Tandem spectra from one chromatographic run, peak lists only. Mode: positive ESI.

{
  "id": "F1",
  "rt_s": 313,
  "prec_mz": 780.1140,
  "data": {"221.134": 92, "199.124": 61, "177.109": 530, "175.092": 67, "155.097": 88, "146.092": 68, "144.074": 65, "134.088": 72, "133.084": 999, "131.068": 68, "124.079": 134, "117.089": 62, "113.057": 61, "102.065": 95, "95.047": 48, "89.058": 615, "87.042": 157, "80.054": 71}
}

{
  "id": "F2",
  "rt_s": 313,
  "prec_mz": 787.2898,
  "data": {"221.136": 92, "177.109": 496, "175.093": 85, "166.087": 53, "155.098": 69, "146.092": 73, "144.074": 61, "137.057": 46, "134.088": 77, "133.083": 999, "131.067": 68, "124.078": 149, "117.088": 56, "113.058": 59, "102.066": 119, "89.058": 520, "87.042": 120, "80.052": 65}
}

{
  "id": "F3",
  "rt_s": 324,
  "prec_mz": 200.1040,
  "data": {"200.104": 354, "198.090": 55, "185.081": 103, "135.944": 39, "109.050": 999, "108.043": 137, "107.071": 112, "106.063": 139, "81.032": 38}
}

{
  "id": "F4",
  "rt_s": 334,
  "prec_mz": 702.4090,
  "data": {"699.859": 69, "481.255": 77, "419.220": 72, "331.168": 67, "325.198": 244, "287.145": 109, "281.170": 350, "243.118": 118, "196.141": 161, "195.136": 999, "177.110": 217, "155.068": 69, "151.146": 122, "149.130": 88, "139.073": 79, "133.083": 669, "89.058": 406, "87.041": 77}
}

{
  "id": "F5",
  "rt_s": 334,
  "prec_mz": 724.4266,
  "data": {"704.412": 64, "525.277": 71, "393.199": 77, "375.194": 80, "369.223": 77, "325.194": 178, "281.171": 410, "239.146": 70, "221.136": 85, "196.139": 151, "195.136": 999, "177.110": 311, "151.147": 126, "139.074": 115, "136.075": 92, "133.084": 660, "89.058": 421, "87.042": 93}
}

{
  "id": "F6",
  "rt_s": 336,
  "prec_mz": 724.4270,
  "data": {"525.274": 80, "481.250": 99, "393.198": 112, "326.206": 82, "325.196": 180, "283.179": 82, "281.167": 347, "239.148": 102, "199.096": 71, "196.139": 78, "195.135": 999, "177.109": 406, "171.136": 131, "151.144": 89, "133.084": 643, "129.098": 70, "89.058": 359, "87.043": 134}
}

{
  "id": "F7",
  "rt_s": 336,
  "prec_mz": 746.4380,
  "data": {"437.223": 127, "415.244": 87, "327.195": 106, "325.194": 239, "287.142": 117, "282.172": 89, "281.172": 401, "243.122": 118, "239.154": 82, "199.098": 85, "196.136": 165, "195.135": 999, "177.109": 259, "171.135": 109, "151.147": 121, "149.133": 81, "133.084": 782, "89.059": 414}
}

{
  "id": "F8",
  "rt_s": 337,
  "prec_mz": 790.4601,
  "data": {"331.170": 138, "325.197": 289, "295.223": 127, "287.143": 131, "283.173": 139, "282.170": 107, "281.171": 476, "196.138": 117, "195.135": 925, "184.073": 131, "177.109": 342, "151.146": 198, "149.130": 115, "133.084": 999, "131.067": 112, "113.058": 118, "89.058": 427, "87.044": 129}
}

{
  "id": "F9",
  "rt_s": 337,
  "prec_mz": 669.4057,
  "data": {"569.300": 82, "481.258": 68, "437.225": 109, "349.175": 85, "327.195": 70, "287.146": 101, "283.172": 78, "239.146": 73, "195.138": 85, "177.110": 187, "175.094": 72, "172.140": 253, "171.135": 999, "155.069": 114, "137.058": 88, "133.083": 592, "111.037": 62, "89.059": 406}
}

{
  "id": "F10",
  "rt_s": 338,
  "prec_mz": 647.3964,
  "data": {"569.298": 40, "437.225": 59, "393.204": 49, "349.179": 38, "331.173": 43, "327.197": 40, "261.127": 54, "243.121": 68, "239.144": 44, "199.094": 39, "195.136": 103, "177.111": 130, "172.140": 121, "171.136": 999, "155.070": 69, "133.083": 329, "127.109": 50, "89.058": 174}
}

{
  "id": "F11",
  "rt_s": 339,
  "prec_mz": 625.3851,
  "data": {"623.023": 245, "622.018": 999, "557.999": 35, "539.997": 82, "477.979": 44, "281.172": 90, "195.136": 160, "177.110": 44, "171.136": 274, "133.084": 121, "89.059": 61}
}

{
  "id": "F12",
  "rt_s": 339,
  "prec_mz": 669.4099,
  "data": {"525.280": 58, "481.257": 51, "375.193": 71, "349.173": 68, "287.145": 51, "281.173": 114, "243.121": 58, "221.136": 81, "195.136": 94, "177.112": 140, "172.139": 157, "171.136": 999, "155.070": 74, "134.085": 49, "133.084": 377, "131.067": 51, "89.058": 242, "87.042": 76}
}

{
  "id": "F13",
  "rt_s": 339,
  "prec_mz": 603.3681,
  "data": {"393.204": 66, "331.168": 49, "287.145": 85, "281.171": 67, "279.225": 52, "261.130": 53, "195.135": 174, "177.111": 134, "175.094": 54, "172.139": 81, "171.136": 999, "155.067": 79, "137.058": 60, "133.085": 431, "127.109": 67, "111.044": 57, "89.059": 298, "87.043": 68}
}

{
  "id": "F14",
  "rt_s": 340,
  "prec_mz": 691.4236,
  "data": {"525.276": 44, "481.263": 57, "437.226": 40, "415.249": 44, "393.207": 60, "375.195": 53, "331.170": 72, "305.152": 67, "287.149": 76, "243.121": 46, "177.110": 165, "172.138": 126, "171.136": 999, "155.069": 42, "133.085": 354, "127.110": 59, "111.042": 59, "89.058": 222}
}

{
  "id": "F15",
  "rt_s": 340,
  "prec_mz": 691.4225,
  "data": {"481.255": 55, "437.229": 65, "331.172": 73, "323.258": 41, "287.147": 61, "283.172": 50, "243.118": 59, "239.144": 39, "221.135": 40, "177.112": 92, "172.139": 124, "171.136": 999, "155.070": 32, "133.085": 356, "127.112": 35, "111.042": 39, "89.059": 225, "87.042": 35}
}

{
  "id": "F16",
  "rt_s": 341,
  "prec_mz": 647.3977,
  "data": {"481.254": 36, "437.229": 49, "419.219": 46, "393.202": 36, "331.171": 44, "323.254": 47, "287.144": 48, "279.230": 47, "243.121": 34, "195.133": 110, "177.110": 117, "175.094": 53, "172.139": 125, "171.136": 999, "133.084": 312, "127.111": 53, "89.059": 242, "87.043": 65}
}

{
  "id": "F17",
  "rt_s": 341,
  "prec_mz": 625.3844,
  "data": {"623.022": 236, "622.018": 999, "539.997": 129, "477.981": 34, "475.989": 33, "393.964": 34, "195.133": 65, "177.109": 31, "172.142": 43, "171.136": 362, "133.084": 74, "89.058": 44}
}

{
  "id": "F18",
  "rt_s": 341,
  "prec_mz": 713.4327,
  "data": {"695.407": 117, "525.284": 48, "481.255": 72, "437.227": 59, "369.223": 87, "325.196": 245, "323.252": 66, "287.150": 59, "283.175": 49, "282.177": 68, "281.171": 274, "195.136": 522, "177.110": 246, "172.140": 130, "171.136": 999, "133.085": 599, "89.059": 228, "87.043": 102}
}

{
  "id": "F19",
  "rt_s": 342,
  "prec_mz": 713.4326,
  "data": {"695.409": 63, "481.255": 44, "393.207": 40, "369.231": 41, "325.194": 97, "323.252": 100, "283.172": 42, "281.171": 191, "243.121": 46, "196.140": 44, "195.136": 369, "177.110": 168, "172.140": 95, "171.136": 999, "133.085": 343, "127.110": 40, "89.059": 219, "87.044": 46}
}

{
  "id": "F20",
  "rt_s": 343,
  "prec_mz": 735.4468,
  "data": {"525.284": 51, "481.253": 73, "393.203": 46, "375.196": 39, "349.182": 53, "331.171": 40, "324.258": 60, "323.254": 159, "287.146": 69, "283.170": 43, "239.146": 52, "195.136": 49, "177.109": 137, "172.139": 87, "171.136": 999, "133.084": 343, "89.059": 181, "87.045": 51}
}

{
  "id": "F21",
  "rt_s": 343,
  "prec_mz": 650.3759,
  "data": {"323.250": 33, "305.153": 38, "243.119": 41, "195.126": 43, "177.109": 54, "175.094": 39, "172.138": 99, "171.136": 999, "155.070": 34, "133.084": 205, "127.110": 38, "111.042": 46, "89.058": 158, "87.043": 68}
}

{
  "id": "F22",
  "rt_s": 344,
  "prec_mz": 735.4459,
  "data": {"481.254": 46, "437.231": 42, "375.197": 38, "327.196": 50, "324.255": 51, "323.254": 216, "287.144": 54, "283.172": 38, "279.227": 71, "261.130": 37, "239.149": 36, "177.110": 149, "172.139": 121, "171.136": 999, "133.085": 313, "127.111": 37, "89.059": 157, "87.042": 50}
}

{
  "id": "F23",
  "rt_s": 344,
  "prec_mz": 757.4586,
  "data": {"525.285": 51, "375.197": 59, "331.168": 47, "327.197": 62, "324.258": 91, "323.254": 282, "281.171": 73, "279.227": 102, "199.093": 46, "195.136": 148, "177.110": 174, "175.094": 46, "172.140": 93, "171.136": 999, "133.084": 432, "131.070": 54, "89.058": 242, "87.043": 65}
}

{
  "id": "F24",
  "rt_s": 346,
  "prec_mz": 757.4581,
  "data": {"481.254": 65, "437.232": 55, "331.169": 80, "324.257": 103, "323.254": 529, "287.145": 66, "283.170": 58, "279.229": 165, "243.120": 63, "195.133": 62, "177.110": 210, "175.094": 78, "172.139": 131, "171.137": 999, "137.059": 66, "133.085": 511, "111.042": 66, "89.058": 232}
}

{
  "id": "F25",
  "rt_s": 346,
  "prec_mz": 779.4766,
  "data": {"349.181": 60, "331.169": 51, "324.255": 175, "323.254": 678, "287.147": 78, "283.173": 74, "279.229": 196, "261.216": 59, "199.095": 52, "177.110": 285, "175.094": 60, "172.141": 88, "171.136": 999, "137.059": 58, "133.084": 577, "131.069": 62, "89.058": 219, "87.043": 64}
}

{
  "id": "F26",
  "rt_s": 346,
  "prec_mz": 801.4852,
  "data": {"481.257": 80, "437.233": 71, "415.249": 67, "375.195": 76, "331.170": 85, "324.259": 201, "323.254": 999, "287.145": 87, "279.229": 272, "195.132": 140, "177.111": 275, "175.096": 71, "172.140": 94, "171.136": 966, "155.068": 91, "133.084": 679, "89.058": 447, "87.042": 80}
}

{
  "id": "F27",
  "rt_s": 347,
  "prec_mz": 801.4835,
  "data": {"481.252": 81, "437.227": 71, "331.171": 104, "324.257": 231, "323.254": 999, "287.145": 95, "283.170": 66, "280.232": 62, "279.229": 341, "221.135": 64, "177.111": 269, "172.139": 72, "171.136": 818, "134.089": 104, "133.084": 670, "131.069": 69, "89.059": 299, "87.043": 124}
}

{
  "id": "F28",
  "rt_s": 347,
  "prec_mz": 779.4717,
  "data": {"525.280": 79, "437.229": 77, "375.195": 85, "325.261": 77, "324.258": 271, "323.255": 999, "287.146": 79, "280.232": 84, "279.230": 288, "261.219": 77, "243.120": 104, "177.111": 218, "172.140": 144, "171.136": 809, "133.084": 679, "131.067": 77, "109.100": 86, "89.059": 378}
}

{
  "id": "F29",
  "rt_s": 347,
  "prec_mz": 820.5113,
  "data": {"481.258": 57, "375.198": 64, "331.174": 54, "327.195": 50, "324.259": 259, "323.254": 999, "287.145": 53, "280.234": 51, "279.229": 230, "239.148": 64, "177.110": 181, "171.137": 381, "155.068": 64, "133.085": 445, "131.069": 49, "111.043": 57, "89.058": 280, "87.044": 74}
}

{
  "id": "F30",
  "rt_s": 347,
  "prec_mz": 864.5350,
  "data": {"375.196": 62, "331.170": 75, "325.261": 51, "324.257": 243, "323.254": 999, "287.146": 66, "280.233": 60, "279.228": 227, "261.218": 52, "243.119": 57, "221.137": 67, "177.110": 285, "175.095": 70, "171.137": 308, "133.085": 502, "131.070": 70, "89.058": 210, "87.043": 65}
}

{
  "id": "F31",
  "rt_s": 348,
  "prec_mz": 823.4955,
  "data": {"375.195": 63, "331.168": 63, "324.258": 213, "323.254": 999, "305.244": 58, "287.143": 62, "279.230": 247, "261.219": 46, "239.147": 63, "177.111": 220, "172.139": 57, "171.137": 331, "155.069": 68, "134.089": 54, "133.085": 497, "113.059": 55, "89.058": 201, "87.044": 56}
}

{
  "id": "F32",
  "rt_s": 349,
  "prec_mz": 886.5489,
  "data": {"525.281": 38, "481.258": 40, "419.222": 44, "375.199": 51, "331.172": 52, "324.257": 210, "323.254": 999, "305.244": 48, "279.228": 211, "239.146": 47, "221.138": 42, "177.110": 189, "175.093": 40, "171.136": 104, "133.085": 435, "131.070": 56, "89.058": 153, "87.043": 53}
}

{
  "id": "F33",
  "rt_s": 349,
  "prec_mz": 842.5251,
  "data": {"481.256": 40, "393.206": 41, "324.257": 180, "323.255": 999, "321.237": 53, "287.150": 72, "280.234": 68, "279.229": 215, "261.220": 41, "243.120": 44, "221.140": 40, "177.111": 151, "171.137": 99, "155.069": 53, "137.060": 40, "133.085": 441, "89.058": 177, "87.043": 43}
}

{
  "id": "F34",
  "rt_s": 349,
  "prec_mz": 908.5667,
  "data": {"481.253": 44, "437.231": 41, "419.223": 40, "375.197": 38, "331.171": 40, "324.257": 189, "323.255": 999, "321.241": 51, "305.244": 64, "279.229": 208, "221.136": 46, "177.110": 198, "175.095": 46, "171.136": 79, "155.067": 40, "133.085": 354, "89.058": 201, "87.043": 44}
}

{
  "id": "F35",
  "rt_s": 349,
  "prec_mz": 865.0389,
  "data": {"481.255": 44, "419.220": 41, "324.258": 214, "323.254": 999, "321.237": 47, "287.144": 68, "283.171": 41, "280.231": 52, "279.229": 201, "261.216": 43, "221.140": 39, "177.110": 220, "175.096": 55, "171.136": 119, "155.069": 39, "133.084": 392, "89.059": 196, "87.044": 42}
}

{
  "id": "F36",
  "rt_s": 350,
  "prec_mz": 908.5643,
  "data": {"419.219": 46, "375.195": 62, "331.173": 54, "324.258": 207, "323.255": 999, "321.240": 68, "305.245": 41, "287.146": 41, "279.229": 219, "221.136": 57, "177.110": 203, "175.095": 60, "171.137": 41, "133.085": 440, "131.069": 45, "113.094": 41, "89.058": 211, "87.043": 41}
}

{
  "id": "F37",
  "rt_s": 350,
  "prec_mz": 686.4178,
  "data": {"669.398": 61, "569.310": 81, "525.280": 107, "437.227": 74, "324.259": 231, "323.256": 710, "321.243": 55, "283.170": 56, "279.229": 228, "261.129": 55, "177.110": 286, "171.136": 999, "155.067": 97, "135.114": 60, "133.085": 450, "111.042": 88, "89.059": 227, "87.043": 126}
}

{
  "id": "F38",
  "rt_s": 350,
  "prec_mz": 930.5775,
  "data": {"463.253": 44, "375.195": 50, "331.171": 53, "327.197": 57, "324.259": 258, "323.255": 999, "305.243": 63, "283.175": 44, "279.230": 198, "221.136": 57, "177.111": 253, "175.094": 70, "155.069": 50, "134.088": 62, "133.085": 447, "131.070": 59, "89.059": 198, "87.043": 71}
}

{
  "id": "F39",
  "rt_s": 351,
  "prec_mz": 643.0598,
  "data": {"613.333": 107, "569.311": 155, "525.284": 193, "481.255": 213, "324.258": 138, "323.254": 999, "280.234": 115, "279.229": 265, "261.217": 109, "177.110": 195, "175.095": 100, "171.139": 239, "147.116": 113, "133.085": 689, "123.115": 87, "113.095": 143, "95.085": 183, "89.059": 351}
}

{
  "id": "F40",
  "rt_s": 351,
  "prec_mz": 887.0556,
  "data": {"507.264": 48, "419.226": 44, "415.252": 43, "325.257": 52, "324.257": 240, "323.255": 999, "321.239": 105, "287.144": 52, "283.170": 50, "279.228": 168, "243.120": 50, "221.137": 43, "177.110": 212, "175.094": 50, "155.070": 48, "133.085": 466, "89.059": 206, "87.044": 83}
}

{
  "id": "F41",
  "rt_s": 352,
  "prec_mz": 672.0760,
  "data": {"569.302": 109, "525.277": 130, "481.256": 149, "437.236": 92, "393.206": 98, "324.259": 240, "323.254": 999, "280.233": 139, "279.231": 357, "261.222": 110, "177.111": 292, "171.139": 147, "153.128": 103, "133.084": 514, "113.096": 127, "111.043": 99, "89.058": 385, "87.043": 125}
}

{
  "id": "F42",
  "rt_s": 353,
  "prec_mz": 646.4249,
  "data": {"646.422": 54, "323.254": 47, "177.111": 48, "172.140": 147, "171.136": 999, "133.084": 134, "89.058": 68}
}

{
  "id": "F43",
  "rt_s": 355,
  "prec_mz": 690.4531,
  "data": {"690.445": 63, "323.254": 115, "177.109": 78, "172.141": 117, "171.136": 999, "133.084": 186, "89.059": 137}
}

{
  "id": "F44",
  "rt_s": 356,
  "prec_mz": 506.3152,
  "data": {"324.258": 86, "323.256": 303, "279.227": 62, "171.136": 999, "153.127": 72, "133.088": 113, "133.068": 48, "123.115": 46, "109.100": 74, "95.084": 101, "89.058": 138}
}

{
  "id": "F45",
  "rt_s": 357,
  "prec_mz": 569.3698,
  "data": {"324.258": 163, "323.255": 999, "279.230": 303, "261.222": 79, "243.207": 51, "233.224": 59, "177.111": 113, "171.137": 147, "155.068": 70, "153.125": 92, "149.131": 48, "147.114": 63, "135.115": 116, "133.086": 284, "99.080": 59, "99.043": 49, "89.059": 240, "81.068": 52}
}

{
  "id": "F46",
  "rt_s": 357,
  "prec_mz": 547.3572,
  "data": {"325.255": 67, "324.258": 227, "323.256": 999, "279.229": 216, "261.218": 79, "243.208": 57, "177.110": 93, "171.138": 217, "155.068": 94, "149.132": 70, "135.115": 129, "133.085": 299, "121.100": 97, "111.043": 88, "107.083": 61, "95.085": 76, "89.058": 185, "87.043": 69}
}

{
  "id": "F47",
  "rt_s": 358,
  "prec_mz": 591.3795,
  "data": {"324.258": 246, "323.254": 999, "305.246": 66, "280.233": 80, "279.230": 194, "261.220": 75, "177.113": 74, "171.137": 138, "139.110": 65, "135.115": 69, "133.086": 297, "121.102": 70, "113.095": 62, "111.041": 67, "99.043": 139, "89.059": 191, "87.045": 95, "81.071": 79}
}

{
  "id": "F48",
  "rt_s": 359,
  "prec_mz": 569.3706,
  "data": {"324.260": 194, "323.255": 999, "305.245": 47, "279.228": 176, "261.219": 82, "177.111": 148, "171.136": 54, "155.068": 59, "153.126": 62, "149.132": 85, "133.085": 280, "121.099": 62, "113.095": 80, "97.101": 51, "95.085": 62, "89.058": 123, "87.043": 55, "81.070": 79}
}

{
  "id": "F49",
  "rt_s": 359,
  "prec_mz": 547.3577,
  "data": {"324.257": 192, "323.254": 999, "321.237": 88, "279.228": 320, "261.219": 90, "251.232": 78, "243.206": 81, "177.113": 213, "135.117": 183, "133.086": 401, "121.099": 95, "111.043": 85, "109.100": 85, "107.082": 75, "95.085": 108, "89.058": 272, "87.043": 75, "81.068": 106}
}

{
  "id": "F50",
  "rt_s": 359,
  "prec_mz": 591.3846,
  "data": {"324.259": 234, "323.256": 999, "305.243": 54, "280.231": 63, "279.230": 234, "277.214": 54, "261.222": 66, "177.110": 152, "153.125": 42, "149.131": 48, "133.085": 274, "131.068": 41, "113.094": 58, "111.043": 44, "109.099": 50, "107.084": 42, "95.085": 47, "89.060": 140}
}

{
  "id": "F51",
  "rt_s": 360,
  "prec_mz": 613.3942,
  "data": {"611.316": 66, "569.312": 68, "481.255": 79, "324.259": 199, "323.256": 999, "321.241": 76, "295.226": 82, "279.229": 259, "277.214": 81, "261.222": 68, "177.112": 195, "171.137": 78, "155.069": 62, "133.084": 344, "113.097": 65, "99.042": 74, "91.052": 76, "89.057": 260}
}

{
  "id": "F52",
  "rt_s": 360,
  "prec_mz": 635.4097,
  "data": {"324.256": 248, "323.255": 999, "321.237": 88, "305.247": 85, "295.227": 92, "279.229": 138, "243.211": 60, "178.117": 65, "177.110": 312, "171.136": 61, "151.110": 73, "133.084": 463, "131.068": 86, "105.069": 93, "99.042": 87, "95.050": 82, "89.059": 311, "87.042": 97}
}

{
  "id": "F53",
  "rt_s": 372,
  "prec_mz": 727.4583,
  "data": {"481.255": 63, "437.239": 67, "375.204": 63, "325.269": 52, "324.259": 82, "323.254": 316, "321.239": 68, "279.226": 62, "200.171": 108, "199.168": 999, "177.110": 122, "175.091": 54, "137.058": 46, "133.085": 255, "131.070": 45, "111.042": 44, "89.059": 310, "87.043": 47}
}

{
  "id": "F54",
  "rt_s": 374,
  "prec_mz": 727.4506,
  "data": {"569.308": 61, "481.253": 52, "325.273": 141, "324.259": 66, "323.255": 306, "305.243": 52, "243.125": 58, "200.172": 155, "199.168": 999, "199.093": 56, "177.113": 175, "175.096": 73, "155.072": 65, "137.058": 52, "133.085": 395, "120.081": 60, "89.059": 252, "87.043": 62}
}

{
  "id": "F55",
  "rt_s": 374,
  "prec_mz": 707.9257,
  "data": {"481.257": 52, "371.229": 41, "325.277": 43, "323.259": 76, "321.246": 37, "287.147": 61, "261.127": 41, "200.172": 126, "199.168": 999, "185.154": 73, "177.111": 130, "155.143": 44, "137.060": 56, "133.084": 326, "113.059": 39, "111.043": 54, "89.059": 219, "87.044": 104}
}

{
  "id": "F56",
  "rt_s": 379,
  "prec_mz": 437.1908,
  "data": {"437.191": 653, "303.117": 84, "162.109": 66, "161.107": 999, "137.133": 91, "121.099": 52, "95.085": 223, "81.070": 83}
}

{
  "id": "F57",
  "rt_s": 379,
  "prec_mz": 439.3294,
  "data": {"437.191": 45, "279.231": 108, "173.132": 40, "162.111": 109, "161.107": 999, "137.133": 42, "123.116": 34, "109.101": 53, "95.085": 145, "81.070": 104}
}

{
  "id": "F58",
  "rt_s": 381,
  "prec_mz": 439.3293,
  "data": {"437.190": 68, "279.231": 84, "173.132": 57, "162.110": 108, "161.107": 999, "137.132": 45, "135.117": 37, "123.117": 49, "109.102": 49, "95.084": 127, "81.069": 95}
}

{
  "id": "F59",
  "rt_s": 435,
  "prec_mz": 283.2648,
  "data": {"271.129": 39, "236.881": 165, "231.901": 103, "228.896": 30, "226.896": 180, "218.869": 35, "213.892": 49, "210.900": 44, "209.885": 31, "208.885": 209, "206.891": 30, "200.870": 58, "190.875": 126, "181.090": 100, "180.083": 999, "113.966": 41}
}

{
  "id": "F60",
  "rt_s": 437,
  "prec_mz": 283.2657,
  "data": {"236.880": 70, "231.901": 51, "226.896": 85, "218.870": 43, "208.886": 131, "190.875": 93, "181.091": 109, "180.083": 999}
}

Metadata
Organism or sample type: Leptospira
Instrument: maXis
Study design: Leptospira were grown in two media, EMJH and a minimal medium (MM), and extracted at different culture volumes to optimize extraction. Metabolite profiles are compared across media and volumes, with blank injections as controls.
Method: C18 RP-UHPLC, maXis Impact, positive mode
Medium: minimal medium (MM)
Extract: 20 mL culture volume extracted
Repository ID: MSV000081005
